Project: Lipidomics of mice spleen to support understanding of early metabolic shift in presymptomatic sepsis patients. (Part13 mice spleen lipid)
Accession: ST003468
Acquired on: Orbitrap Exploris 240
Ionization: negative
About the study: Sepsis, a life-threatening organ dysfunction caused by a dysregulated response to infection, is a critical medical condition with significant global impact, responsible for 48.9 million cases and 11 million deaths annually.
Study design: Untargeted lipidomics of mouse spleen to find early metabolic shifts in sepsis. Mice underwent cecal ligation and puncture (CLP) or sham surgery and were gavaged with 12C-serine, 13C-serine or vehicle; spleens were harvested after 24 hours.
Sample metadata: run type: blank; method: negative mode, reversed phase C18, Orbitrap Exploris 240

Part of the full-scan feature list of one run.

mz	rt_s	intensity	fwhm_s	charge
352.912	1261	1.1e5	7	-
689.845	1261	1.1e5	7	-
556.816	1261	1.1e5	5	-
825.818	1261	1.0e5	4	1
915.799	1261	1.0e5	7	-
983.785	1261	1.0e5	5	1
795.799	1261	9.2e4	5	-
659.825	1261	8.8e4	7	-
932.776	1261	8.4e4	9	-
410.812	1261	8.3e4	21	-
773.808	1261	8.1e4	12	-
727.812	1261	8.0e4	8	-
1148.766	1261	7.8e4	3	-
612.897	1261	7.6e4	6	-
408.933	1261	7.3e4	12	-
624.861	1261	7.2e4	8	-
639.856	1261	6.7e4	10	-
347.003	1261	6.4e4	7	-
303.913	1261	6.1e4	10	-
248.960	1262	1.9e6	9	1
316.948	1262	1.9e6	7	1
452.922	1262	1.4e6	7	1
520.910	1262	1.3e6	6	1
384.935	1262	1.3e6	7	1
588.897	1262	1.3e6	6	1
294.953	1262	9.0e5	9	1
656.885	1262	8.2e5	6	1
724.872	1262	6.2e5	6	1
604.871	1262	5.6e5	5	-
536.884	1262	4.7e5	6	-
792.859	1262	4.5e5	5	1
672.858	1262	4.5e5	5	-
430.928	1262	4.3e5	7	1
740.846	1262	4.2e5	5	-
786.842	1262	4.2e5	6	1
566.903	1262	3.9e5	7	1
634.890	1262	3.7e5	7	1
854.829	1262	3.6e5	6	1
860.847	1262	3.3e5	5	-
808.833	1262	3.2e5	5	-
498.916	1262	3.1e5	6	1
922.816	1262	2.8e5	5	1
468.896	1262	2.7e5	7	-
770.865	1262	2.7e5	5	1
876.821	1262	2.4e5	4	1
928.834	1262	2.3e5	5	-
400.909	1262	2.3e5	5	-
938.790	1262	1.6e5	5	-
944.807	1262	1.6e5	5	-
1012.795	1262	1.3e5	5	1
1002.771	1262	1.3e5	5	1
866.796	1262	1.3e5	5	-
824.808	1262	1.2e5	5	-
798.809	1262	1.2e5	7	-
893.807	1262	1.2e5	3	-
594.846	1262	1.2e5	12	-
203.074	1262	1.1e5	8	-
1058.791	1262	1.0e5	5	-
960.782	1262	1.0e5	3	1
741.859	1262	9.9e4	7	-
1074.766	1262	9.8e4	5	-
402.885	1262	9.4e4	7	-
954.765	1262	9.1e4	5	-
863.785	1262	9.0e4	7	1
844.803	1262	8.8e4	7	-
974.828	1262	8.1e4	4	-
1028.771	1262	7.8e4	5	1
504.865	1262	7.7e4	13	-
896.810	1262	7.4e4	5	-
476.921	1262	6.9e4	7	-
1048.765	1262	6.6e4	5	-
1070.759	1262	6.6e4	6	-
1052.776	1262	6.5e4	7	-
1188.739	1262	5.7e4	5	-
227.492	1262	5.5e4	9	-
362.941	1262	1.3e6	7	1
226.966	1262	9.1e5	12	1
514.893	1262	5.6e5	8	-
650.867	1262	5.4e5	6	1
582.880	1262	5.3e5	8	1
718.854	1262	3.9e5	7	1
802.816	1262	2.3e5	5	1
734.828	1262	2.1e5	7	-
666.842	1262	1.9e5	8	-
990.805	1262	1.8e5	5	-
870.802	1262	1.8e5	6	-
730.820	1262	1.5e5	7	-
916.799	1262	1.5e5	7	-
780.824	1262	1.5e5	9	-
832.835	1262	1.4e5	7	-
950.764	1262	1.2e5	2	-
764.847	1262	1.2e5	7	-
756.820	1262	1.2e5	6	-
688.832	1262	1.1e5	6	-
892.794	1262	1.1e5	3	-
394.891	1262	1.1e5	11	-
1006.778	1262	1.1e5	5	1
792.794	1262	1.0e5	9	-
776.815	1262	1.0e5	9	-
912.790	1262	1.0e5	5	-
